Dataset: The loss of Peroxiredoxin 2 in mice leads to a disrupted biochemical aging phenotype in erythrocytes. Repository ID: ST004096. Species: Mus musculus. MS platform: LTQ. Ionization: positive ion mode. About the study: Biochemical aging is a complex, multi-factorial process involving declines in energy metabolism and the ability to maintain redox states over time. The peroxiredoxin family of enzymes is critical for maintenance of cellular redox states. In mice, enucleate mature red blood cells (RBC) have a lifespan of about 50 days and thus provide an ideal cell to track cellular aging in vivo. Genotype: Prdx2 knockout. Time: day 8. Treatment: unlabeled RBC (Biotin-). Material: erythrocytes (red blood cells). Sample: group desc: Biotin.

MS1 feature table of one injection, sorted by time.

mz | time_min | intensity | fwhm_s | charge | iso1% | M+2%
332.1 | 1.10 | 7.5e3 | 4 | - | - | -
295.3 | 1.10 | 7.4e3 | 5 | - | - | -
279.9 | 1.10 | 3.6e4 | 2 | - | - | -
222.0 | 1.10 | 2.3e4 | 3 | - | - | -
281.0 | 1.10 | 1.2e4 | 2 | - | - | -
490.9 | 1.10 | 1.0e4 | 2 | - | - | -
214.1 | 1.10 | 9.1e3 | 29 | - | - | -
247.1 | 1.11 | 2.1e4 | 1 | - | - | -
234.0 | 1.11 | 1.8e4 | 15 | - | - | -
570.8 | 1.11 | 1.2e4 | 2 | 1 | 10 | -
221.2 | 1.11 | 1.1e4 | 4 | - | - | -
321.8 | 1.12 | 1.6e4 | 3 | - | - | -
113.1 | 1.12 | 1.4e4 | 2 | - | - | -
373.0 | 1.12 | 9.0e3 | 2 | - | - | -
388.8 | 1.12 | 7.7e3 | 6 | - | - | -
305.8 | 1.12 | 5.8e4 | 2 | - | - | -
213.1 | 1.12 | 3.9e4 | 2 | - | - | -
175.0 | 1.12 | 2.7e4 | 2 | - | - | -
336.9 | 1.12 | 1.2e4 | 2 | - | - | -
402.8 | 1.12 | 1.1e4 | 2 | - | - | -
250.1 | 1.12 | 7.2e3 | 4 | - | - | -
366.9 | 1.12 | 6.9e3 | 2 | - | - | -
449.2 | 1.12 | 6.9e3 | 2 | - | - | -
306.8 | 1.13 | 5.4e4 | 2 | - | - | -
546.8 | 1.13 | 3.4e4 | 2 | 1 | 37 | -
303.1 | 1.13 | 3.1e4 | 2 | - | - | -
108.2 | 1.13 | 2.1e4 | 3 | - | - | -
579.5 | 1.13 | 1.8e4 | 2 | - | - | -
191.0 | 1.13 | 1.7e4 | 2 | - | - | -
464.9 | 1.13 | 8.7e3 | 3 | - | - | -
296.1 | 1.13 | 8.5e3 | 2 | - | - | -
358.0 | 1.13 | 7.5e3 | 5 | - | - | -
294.3 | 1.13 | 7.4e3 | 4 | - | - | -
301.1 | 1.14 | 2.6e4 | 2 | - | - | -
193.0 | 1.14 | 1.8e4 | 2 | - | - | -
286.4 | 1.14 | 1.3e4 | 3 | - | - | -
302.0 | 1.14 | 1.3e4 | 2 | - | - | -
176.1 | 1.14 | 1.1e4 | 2 | - | - | -
256.3 | 1.14 | 1.1e4 | 5 | - | - | -
142.3 | 1.14 | 9.5e3 | 4 | - | - | -
368.5 | 1.14 | 8.4e3 | 3 | - | - | -
351.2 | 1.14 | 6.9e3 | 2 | - | - | -
286.9 | 1.14 | 1.2e4 | 5 | - | - | -
254.0 | 1.14 | 6.8e3 | 4 | - | - | -
229.3 | 1.15 | 5.8e4 | 2 | 1 | 23 | -
290.1 | 1.15 | 2.4e4 | 4 | - | - | -
734.8 | 1.15 | 7.9e3 | 3 | - | - | -
247.2 | 1.16 | 3.1e4 | 1 | - | - | -
364.1 | 1.16 | 8.9e3 | 5 | - | - | -
380.1 | 1.16 | 7.2e3 | 6 | - | - | -
321.2 | 1.16 | 6.7e3 | 2 | - | - | -
251.1 | 1.16 | 2.6e4 | 3 | - | - | -
392.0 | 1.16 | 1.6e4 | 2 | - | - | -
668.0 | 1.16 | 1.6e4 | 2 | - | - | -
392.9 | 1.17 | 1.1e4 | 2 | - | - | -
346.1 | 1.17 | 9.8e3 | 2 | - | - | -
332.3 | 1.17 | 9.7e3 | 2 | - | - | -
293.1 | 1.17 | 7.0e3 | 9 | - | - | -
443.8 | 1.17 | 3.4e4 | 1 | - | - | -
259.1 | 1.17 | 1.4e4 | 2 | - | - | -
292.2 | 1.17 | 1.4e4 | 3 | - | - | -
371.1 | 1.17 | 1.0e4 | 2 | - | - | -
289.2 | 1.17 | 9.7e3 | 4 | - | - | -
656.0 | 1.17 | 7.0e3 | 2 | - | - | -
270.9 | 1.18 | 1.1e4 | 2 | - | - | -
330.0 | 1.19 | 1.5e4 | 10 | - | - | -
445.9 | 1.19 | 6.9e3 | 4 | - | - | -
223.1 | 1.20 | 2.2e4 | 11 | - | - | -
223.9 | 1.20 | 2.0e4 | 10 | - | - | -
236.0 | 1.20 | 1.1e4 | 5 | - | - | -
109.2 | 1.20 | 6.8e3 | 7 | - | - | -
106.2 | 1.20 | 6.6e3 | 8 | - | - | -
178.1 | 1.20 | 2.0e4 | 12 | - | - | -
428.1 | 1.21 | 2.8e4 | 5 | - | - | -
179.1 | 1.22 | 1.4e4 | 11 | - | - | -
225.1 | 1.22 | 9.9e3 | 10 | - | - | -
273.2 | 1.22 | 7.0e3 | 16 | - | - | -
221.1 | 1.22 | 1.0e4 | 8 | - | - | -
349.0 | 1.24 | 1.8e4 | 3 | 1 | 28 | -
412.2 | 1.24 | 1.3e4 | 5 | - | - | -
209.3 | 1.25 | 2.9e4 | 5 | - | - | -
103.2 | 1.25 | 1.4e4 | 14 | - | - | -
234.0 | 1.25 | 2.9e4 | 10 | - | - | -
383.1 | 1.25 | 2.6e4 | 2 | 1 | 22 | -
193.0 | 1.25 | 2.2e4 | 5 | - | - | -
337.0 | 1.25 | 7.1e3 | 10 | - | - | -
382.1 | 1.26 | 9.5e3 | 2 | - | - | -
270.7 | 1.26 | 6.9e3 | 3 | - | - | -
344.1 | 1.27 | 2.8e4 | 2 | 1 | 19 | 22
215.1 | 1.27 | 1.4e4 | 10 | - | - | -
323.4 | 1.27 | 1.3e4 | 8 | - | - | -
231.1 | 1.27 | 1.2e4 | 8 | - | - | -
352.2 | 1.27 | 6.8e3 | 2 | - | - | -
121.1 | 1.27 | 2.5e4 | 7 | - | - | -
291.0 | 1.27 | 1.6e4 | 2 | - | - | -
366.1 | 1.27 | 1.0e4 | 3 | - | - | -
226.1 | 1.27 | 9.7e3 | 10 | - | - | -
241.2 | 1.28 | 5.0e4 | 14 | - | - | -
160.1 | 1.28 | 1.7e4 | 4 | - | - | -
100.2 | 1.28 | 1.6e4 | 11 | - | - | -
321.1 | 1.28 | 9.1e3 | 2 | - | - | -
244.1 | 1.28 | 7.2e3 | 11 | - | - | -
205.1 | 1.29 | 2.7e4 | 10 | - | - | -
276.1 | 1.29 | 1.4e4 | 3 | - | - | -
237.1 | 1.29 | 9.0e3 | 5 | - | - | -
297.1 | 1.29 | 8.9e3 | 5 | - | - | -
470.1 | 1.30 | 6.0e4 | 2 | 1 | 20 | 6
145.1 | 1.30 | 2.9e4 | 5 | - | - | -
206.1 | 1.30 | 1.5e4 | 5 | - | - | -
235.0 | 1.30 | 1.4e4 | 7 | - | - | -
238.0 | 1.30 | 7.2e3 | 3 | - | - | -
146.3 | 1.31 | 2.1e4 | 3 | - | - | -
213.1 | 1.31 | 1.8e4 | 3 | - | - | -
556.1 | 1.31 | 1.5e4 | 2 | 1 | 43 | -
191.1 | 1.31 | 1.3e4 | 8 | - | - | -
299.1 | 1.31 | 7.9e3 | 10 | - | - | -
295.2 | 1.31 | 7.7e3 | 8 | - | - | -
258.1 | 1.31 | 6.8e3 | 3 | - | - | -
259.0 | 1.31 | 3.8e4 | 2 | 1 | 22 | 21
190.1 | 1.31 | 1.9e4 | 5 | - | - | -
194.1 | 1.31 | 1.5e4 | 10 | - | - | -
161.1 | 1.31 | 1.4e4 | 9 | - | - | -
242.2 | 1.31 | 1.4e4 | 7 | - | - | -
246.1 | 1.31 | 1.3e4 | 13 | - | - | -
336.2 | 1.31 | 1.2e4 | 2 | - | - | -
274.1 | 1.31 | 1.1e4 | 3 | - | - | -
281.1 | 1.31 | 8.4e3 | 10 | - | - | -
402.9 | 1.31 | 7.2e3 | 3 | - | - | -
252.1 | 1.32 | 8.0e3 | 9 | - | - | -
410.3 | 1.32 | 7.4e3 | 3 | - | - | -
162.1 | 1.33 | 1.7e4 | 9 | - | - | -
184.1 | 1.33 | 1.6e4 | 13 | - | - | -
292.2 | 1.34 | 2.8e4 | 2 | - | - | -
262.2 | 1.34 | 2.6e4 | 3 | - | - | -
116.2 | 1.34 | 1.6e4 | 12 | - | - | -
385.2 | 1.34 | 1.5e4 | 2 | - | - | -
370.5 | 1.34 | 5.1e4 | 3 | - | - | -
639.7 | 1.34 | 3.1e4 | 2 | - | - | -
291.7 | 1.34 | 1.8e4 | 2 | - | - | -
311.2 | 1.34 | 1.5e4 | 2 | - | - | -
580.8 | 1.34 | 1.3e4 | 1 | - | - | -
672.4 | 1.34 | 1.1e4 | 3 | - | - | -
399.2 | 1.34 | 8.0e3 | 3 | - | - | -
319.4 | 1.34 | 7.1e3 | 3 | - | - | -
327.8 | 1.35 | 4.8e4 | 2 | - | - | -
400.2 | 1.35 | 3.6e4 | 2 | 1 | 28 | -
355.2 | 1.35 | 3.4e4 | 2 | 1 | 22 | -
329.1 | 1.35 | 2.1e4 | 2 | - | - | -
336.5 | 1.35 | 2.0e4 | 2 | - | - | -
334.3 | 1.35 | 1.9e4 | 2 | 1 | 17 | -
403.3 | 1.35 | 1.4e4 | 3 | - | - | -
326.2 | 1.35 | 1.4e4 | 3 | - | - | -
382.1 | 1.35 | 1.4e4 | 2 | - | - | -
580.0 | 1.35 | 1.4e4 | 4 | - | - | -
414.5 | 1.35 | 1.2e4 | 3 | - | - | -
666.1 | 1.35 | 1.1e4 | 3 | 1 | 63 | -
318.1 | 1.35 | 9.1e3 | 3 | - | - | -
312.4 | 1.35 | 8.9e3 | 4 | - | - | -
357.7 | 1.35 | 8.5e3 | 3 | - | - | -
505.0 | 1.35 | 8.0e3 | 2 | - | - | -
635.2 | 1.35 | 7.2e3 | 3 | - | - | -
705.7 | 1.35 | 3.4e4 | 2 | 1 | 11 | -
320.2 | 1.35 | 3.0e4 | 2 | - | - | -
240.2 | 1.35 | 1.5e4 | 3 | - | - | -
366.1 | 1.35 | 9.7e3 | 2 | - | - | -
651.2 | 1.35 | 9.0e3 | 2 | - | - | -
408.9 | 1.35 | 8.4e3 | 2 | - | - | -
519.9 | 1.35 | 8.0e3 | 3 | - | - | -
712.3 | 1.35 | 7.6e3 | 3 | - | - | -
468.4 | 1.35 | 6.8e3 | 4 | - | - | -
359.4 | 1.36 | 4.2e4 | 2 | 1 | 40 | 9
314.1 | 1.36 | 1.2e4 | 7 | - | - | -
383.0 | 1.36 | 1.2e4 | 3 | - | - | -
367.1 | 1.36 | 7.0e3 | 3 | - | - | -
710.7 | 1.36 | 6.6e3 | 2 | - | - | -
278.3 | 1.37 | 2.2e4 | 34 | - | - | -
247.1 | 1.37 | 1.0e4 | 2 | - | - | -
266.1 | 1.37 | 9.6e3 | 2 | - | - | -
380.1 | 1.38 | 2.1e4 | 2 | - | - | -
535.2 | 1.38 | 9.9e3 | 1 | - | - | -
262.1 | 1.39 | 3.9e4 | 2 | 1 | 16 | -
388.2 | 1.39 | 2.7e4 | 2 | 1 | 32 | -
775.1 | 1.39 | 1.2e4 | 2 | - | - | -
164.0 | 1.40 | 4.6e4 | 7 | - | - | -
119.1 | 1.40 | 1.6e4 | 9 | - | - | -
482.2 | 1.40 | 1.3e4 | 2 | - | - | -
260.0 | 1.40 | 9.6e3 | 2 | - | - | -
329.9 | 1.41 | 1.6e4 | 6 | - | - | -
226.1 | 1.41 | 1.2e4 | 4 | - | - | -
232.1 | 1.41 | 1.1e4 | 9 | - | - | -
255.2 | 1.41 | 1.0e4 | 8 | - | - | -
231.1 | 1.41 | 9.8e3 | 8 | - | - | -
276.1 | 1.41 | 8.9e3 | 2 | - | - | -
362.1 | 1.42 | 1.0e4 | 2 | - | - | -
366.1 | 1.43 | 2.7e4 | 2 | - | - | -
288.1 | 1.43 | 1.4e4 | 3 | - | - | -
176.1 | 1.43 | 2.6e4 | 3 | - | - | -
211.0 | 1.43 | 1.2e4 | 8 | - | - | -
259.1 | 1.43 | 6.7e3 | 6 | - | - | -
234.0 | 1.44 | 2.8e4 | 9 | - | - | -
174.1 | 1.44 | 1.8e4 | 8 | - | - | -
268.1 | 1.45 | 1.5e4 | 2 | - | - | -
172.2 | 1.45 | 1.4e4 | 9 | - | - | -
208.1 | 1.45 | 1.2e4 | 8 | - | - | -
192.0 | 1.46 | 1.3e4 | 8 | - | - | -
122.2 | 1.46 | 1.1e4 | 6 | - | - | -
134.2 | 1.46 | 1.0e4 | 19 | - | - | -
121.1 | 1.47 | 3.7e4 | 8 | - | - | -
100.2 | 1.47 | 1.9e4 | 9 | - | - | -
204.1 | 1.47 | 1.8e4 | 9 | - | - | -
410.8 | 1.47 | 7.1e3 | 7 | - | - | -
166.1 | 1.48 | 4.0e4 | 9 | - | - | -
207.1 | 1.48 | 1.6e4 | 5 | - | - | -
221.1 | 1.48 | 1.2e4 | 4 | - | - | -
365.1 | 1.48 | 1.0e4 | 2 | - | - | -
180.1 | 1.49 | 3.9e4 | 20 | - | - | -
128.2 | 1.49 | 1.1e4 | 20 | - | - | -
253.1 | 1.49 | 8.0e3 | 22 | - | - | -
116.2 | 1.49 | 1.5e4 | 10 | - | - | -
261.2 | 1.49 | 1.4e4 | 3 | - | - | -
235.1 | 1.49 | 1.2e4 | 9 | - | - | -
366.2 | 1.49 | 8.4e3 | 4 | - | - | -
335.1 | 1.49 | 7.0e3 | 3 | - | - | -
529.0 | 1.50 | 3.4e4 | 3 | 1 | 30 | -
373.1 | 1.50 | 1.2e4 | 3 | - | - | -
368.0 | 1.50 | 1.1e4 | 3 | - | - | -
248.1 | 1.50 | 8.5e3 | 2 | - | - | -
316.1 | 1.50 | 7.5e3 | 5 | - | - | -
447.0 | 1.51 | 2.0e4 | 2 | - | - | -
385.1 | 1.51 | 1.7e4 | 2 | - | - | -
142.2 | 1.51 | 1.5e4 | 3 | - | - | -
113.2 | 1.51 | 1.4e4 | 11 | - | - | -
297.1 | 1.51 | 1.2e4 | 2 | - | - | -
412.2 | 1.51 | 1.1e4 | 3 | - | - | -
414.0 | 1.51 | 1.0e4 | 3 | - | - | -
409.4 | 1.51 | 8.0e3 | 2 | - | - | -
592.5 | 1.51 | 7.9e3 | 2 | - | - | -
321.2 | 1.51 | 7.9e3 | 2 | - | - | -
351.0 | 1.51 | 7.6e3 | 3 | 1 | 38 | -
659.3 | 1.51 | 7.3e3 | 4 | - | - | -
157.1 | 1.51 | 4.7e4 | 3 | - | - | -
265.9 | 1.51 | 4.1e4 | 2 | - | - | -
285.0 | 1.51 | 1.6e4 | 2 | - | - | -
267.1 | 1.51 | 1.5e4 | 3 | - | - | -
283.1 | 1.51 | 1.4e4 | 5 | - | - | -
412.9 | 1.51 | 1.2e4 | 3 | - | - | -
291.0 | 1.51 | 1.2e4 | 2 | - | - | -
300.1 | 1.51 | 1.1e4 | 6 | - | - | -
265.2 | 1.51 | 9.9e3 | 5 | - | - | -
315.0 | 1.51 | 9.3e3 | 4 | - | - | -
383.2 | 1.51 | 9.1e3 | 6 | - | - | -
528.1 | 1.51 | 8.9e3 | 3 | - | - | -
357.1 | 1.51 | 8.0e3 | 7 | - | - | -
524.9 | 1.52 | 1.5e4 | 3 | - | - | -
203.1 | 1.53 | 1.8e4 | 21 | - | - | -
127.2 | 1.54 | 2.0e4 | 21 | - | - | -
380.1 | 1.54 | 2.0e4 | 2 | 1 | 16 | -
261.2 | 1.56 | 1.6e4 | 2 | - | - | -
308.2 | 1.56 | 1.1e4 | 4 | - | - | -
669.1 | 1.56 | 9.8e3 | 1 | 1 | 36 | -
125.2 | 1.56 | 9.3e3 | 41 | - | - | -
189.1 | 1.57 | 2.8e4 | 2 | - | - | -
354.1 | 1.57 | 1.1e4 | 4 | - | - | -
394.4 | 1.58 | 2.1e4 | 3 | - | - | -
156.1 | 1.59 | 8.4e3 | 20 | - | - | -
290.1 | 1.60 | 8.9e3 | 2 | - | - | -
419.0 | 1.60 | 7.0e3 | 4 | - | - | -
204.1 | 1.61 | 2.5e4 | 19 | - | - | -
323.2 | 1.64 | 3.7e4 | 2 | - | - | -
645.1 | 1.64 | 3.2e4 | 2 | 1 | 26 | 22
187.1 | 1.64 | 4.6e4 | 3 | - | - | -
336.9 | 1.64 | 3.7e4 | 2 | 1 | 17 | 13
302.2 | 1.64 | 1.3e4 | 2 | - | - | -
350.1 | 1.65 | 1.3e4 | 2 | - | - | -
254.0 | 1.65 | 6.5e3 | 8 | - | - | -
139.1 | 1.66 | 1.9e4 | 20 | - | - | -
352.1 | 1.66 | 1.7e4 | 2 | 1 | 31 | -
411.3 | 1.66 | 1.1e4 | 31 | - | - | -
476.2 | 1.66 | 9.5e3 | 2 | 1 | 32 | -
101.2 | 1.67 | 1.5e4 | 18 | - | - | -
422.2 | 1.67 | 9.1e3 | 2 | - | - | -
540.1 | 1.68 | 1.0e4 | 2 | 1 | 30 | -
538.1 | 1.68 | 7.1e3 | 3 | 1 | 15 | -
351.1 | 1.69 | 1.8e4 | 6 | - | - | -
144.1 | 1.69 | 1.2e4 | 18 | - | - | -
134.2 | 1.70 | 2.1e4 | 12 | - | - | -
117.1 | 1.70 | 1.4e4 | 19 | - | - | -
394.4 | 1.72 | 1.6e4 | 6 | - | - | -
240.1 | 1.73 | 2.3e4 | 2 | - | - | -
281.1 | 1.73 | 7.4e3 | 17 | - | - | -
491.1 | 1.74 | 2.8e4 | 2 | 1 | 19 | -
367.2 | 1.74 | 9.1e3 | 2 | - | - | -
267.1 | 1.75 | 1.2e4 | 2 | - | - | -
206.1 | 1.75 | 1.2e4 | 19 | - | - | -
496.1 | 1.76 | 1.2e4 | 2 | - | - | -
248.9 | 1.76 | 1.1e4 | 3 | - | - | -
375.5 | 1.76 | 6.9e3 | 6 | - | - | -
194.1 | 1.78 | 2.0e4 | 29 | - | - | -
232.1 | 1.78 | 5.2e4 | 2 | - | - | -
225.1 | 1.78 | 1.3e4 | 5 | - | - | -
329.4 | 1.80 | 1.4e4 | 3 | - | - | -
419.2 | 1.81 | 1.1e4 | 3 | - | - | -
434.1 | 1.81 | 7.3e3 | 3 | 1 | 41 | -
185.1 | 1.82 | 5.4e4 | 6 | - | - | -
121.1 | 1.82 | 4.2e4 | 19 | - | - | -
417.3 | 1.82 | 6.6e3 | 3 | - | - | -
120.2 | 1.82 | 6.5e3 | 29 | - | - | -
394.4 | 1.83 | 2.4e4 | 4 | - | - | -
128.2 | 1.83 | 1.2e4 | 20 | - | - | -
295.2 | 1.83 | 9.9e3 | 3 | - | - | -
186.1 | 1.84 | 4.6e4 | 41 | - | - | -
354.3 | 1.84 | 8.8e3 | 11 | - | - | -
302.2 | 1.84 | 4.2e4 | 1 | 1 | 26 | 29
243.2 | 1.84 | 1.4e4 | 2 | - | - | -
308.1 | 1.85 | 2.3e4 | 2 | - | - | -
369.2 | 1.85 | 1.4e4 | 2 | - | - | -
344.6 | 1.85 | 1.2e4 | 4 | - | - | -
258.1 | 1.85 | 8.4e3 | 5 | - | - | -
567.2 | 1.85 | 7.9e3 | 3 | - | - | -
410.2 | 1.85 | 7.2e3 | 5 | - | - | -
567.9 | 1.86 | 3.9e4 | 1 | 1 | 21 | 22
368.2 | 1.86 | 1.2e4 | 2 | - | - | -
380.2 | 1.86 | 1.2e4 | 2 | 1 | 18 | 25
486.0 | 1.86 | 1.1e4 | 2 | - | - | -
446.0 | 1.86 | 1.1e4 | 2 | 1 | 41 | -
330.9 | 1.86 | 9.5e3 | 4 | - | - | -
288.7 | 1.86 | 8.3e3 | 2 | - | - | -
452.0 | 1.86 | 6.5e3 | 2 | - | - | -
531.2 | 1.86 | 1.3e4 | 2 | - | - | -
305.0 | 1.86 | 1.2e4 | 2 | - | - | -
354.0 | 1.86 | 1.0e4 | 2 | - | - | -
336.2 | 1.86 | 9.2e3 | 3 | - | - | -
321.8 | 1.86 | 7.2e3 | 2 | - | - | -
165.0 | 1.87 | 2.8e4 | 42 | - | - | -
296.1 | 1.87 | 6.9e3 | 3 | - | - | -
419.1 | 1.89 | 4.0e4 | 2 | 1 | 23 | 14
394.4 | 1.89 | 2.9e4 | 2 | - | - | -
392.1 | 1.90 | 9.7e3 | 4 | - | - | -
491.2 | 1.90 | 8.3e3 | 2 | - | - | -
469.1 | 1.90 | 2.4e4 | 1 | 1 | 28 | 8
475.0 | 1.92 | 1.0e4 | 2 | 1 | 36 | 24
219.1 | 1.93 | 1.3e4 | 19 | - | - | -
288.0 | 1.93 | 6.6e3 | 13 | - | - | -
160.1 | 1.94 | 1.4e4 | 20 | - | - | -
163.1 | 1.95 | 2.3e4 | 45 | - | - | -
259.9 | 1.95 | 1.1e4 | 21 | - | - | -
217.1 | 1.97 | 4.2e4 | 22 | - | - | -
240.1 | 1.97 | 1.7e4 | 2 | - | - | -
246.1 | 1.97 | 1.1e4 | 8 | - | - | -
209.2 | 1.98 | 2.8e4 | 5 | - | - | -
531.1 | 1.98 | 1.9e4 | 2 | 1 | 38 | 7
383.4 | 1.98 | 7.2e3 | 5 | - | - | -
194.1 | 1.99 | 2.4e4 | 46 | - | - | -
409.3 | 1.99 | 6.7e3 | 1 | - | - | -
290.2 | 1.99 | 7.5e3 | 2 | - | - | -
329.8 | 2.00 | 2.0e4 | 21 | - | - | -
422.1 | 2.01 | 7.9e3 | 3 | - | - | -
276.2 | 2.02 | 2.5e4 | 2 | - | - | -
316.2 | 2.02 | 2.5e4 | 2 | 1 | 18 | -
256.1 | 2.02 | 2.9e4 | 2 | - | - | -
189.1 | 2.02 | 1.5e4 | 20 | - | - | -
409.0 | 2.03 | 6.9e3 | 6 | - | - | -
242.1 | 2.04 | 3.1e4 | 2 | - | - | -
461.0 | 2.04 | 9.5e3 | 2 | 1 | 29 | 21
445.1 | 2.05 | 2.4e4 | 2 | 1 | 32 | 15
293.2 | 2.06 | 7.3e3 | 2 | - | - | -
225.1 | 2.07 | 3.2e4 | 2 | - | - | -
278.3 | 2.07 | 1.7e4 | 21 | - | - | -
410.4 | 2.09 | 6.6e3 | 3 | - | - | -
255.1 | 2.10 | 2.4e4 | 2 | - | - | -
234.0 | 2.10 | 4.4e4 | 41 | - | - | -
229.1 | 2.10 | 1.7e4 | 3 | - | - | -
228.1 | 2.10 | 1.1e4 | 16 | - | - | -
159.1 | 2.11 | 1.6e4 | 42 | - | - | -
392.1 | 2.11 | 1.0e4 | 2 | 1 | 37 | -
279.9 | 2.12 | 2.9e4 | 4 | - | - | -
411.4 | 2.12 | 1.1e4 | 13 | - | - | -
121.1 | 2.13 | 4.8e4 | 20 | - | - | -
284.1 | 2.13 | 1.0e4 | 3 | - | - | -
402.3 | 2.13 | 9.0e3 | 2 | - | - | -
462.2 | 2.16 | 5.5e4 | 2 | 1 | 23 | -
238.1 | 2.16 | 7.5e3 | 8 | - | - | -
129.1 | 2.17 | 4.3e4 | 6 | - | - | -
146.1 | 2.17 | 2.1e4 | 4 | - | - | -
410.8 | 2.17 | 9.2e3 | 5 | - | - | -
300.2 | 2.19 | 1.8e4 | 1 | - | - | -
599.4 | 2.19 | 7.3e3 | 4 | 1 | 39 | -
518.0 | 2.21 | 1.1e4 | 2 | - | - | -
340.8 | 2.21 | 8.3e3 | 2 | - | - | -
370.1 | 2.21 | 8.1e3 | 2 | - | - | -
603.7 | 2.21 | 2.9e4 | 2 | 1 | 28 | -
312.1 | 2.21 | 1.2e4 | 2 | - | - | -
340.1 | 2.21 | 1.0e4 | 2 | - | - | -
371.8 | 2.21 | 9.0e3 | 2 | - | - | -
294.1 | 2.21 | 7.5e3 | 4 | - | - | -
518.8 | 2.21 | 6.7e3 | 2 | - | - | -
417.2 | 2.22 | 2.3e4 | 2 | - | - | -
309.0 | 2.22 | 1.0e4 | 3 | - | - | -
379.3 | 2.22 | 8.5e3 | 2 | - | - | -
481.2 | 2.22 | 7.5e3 | 2 | - | - | -
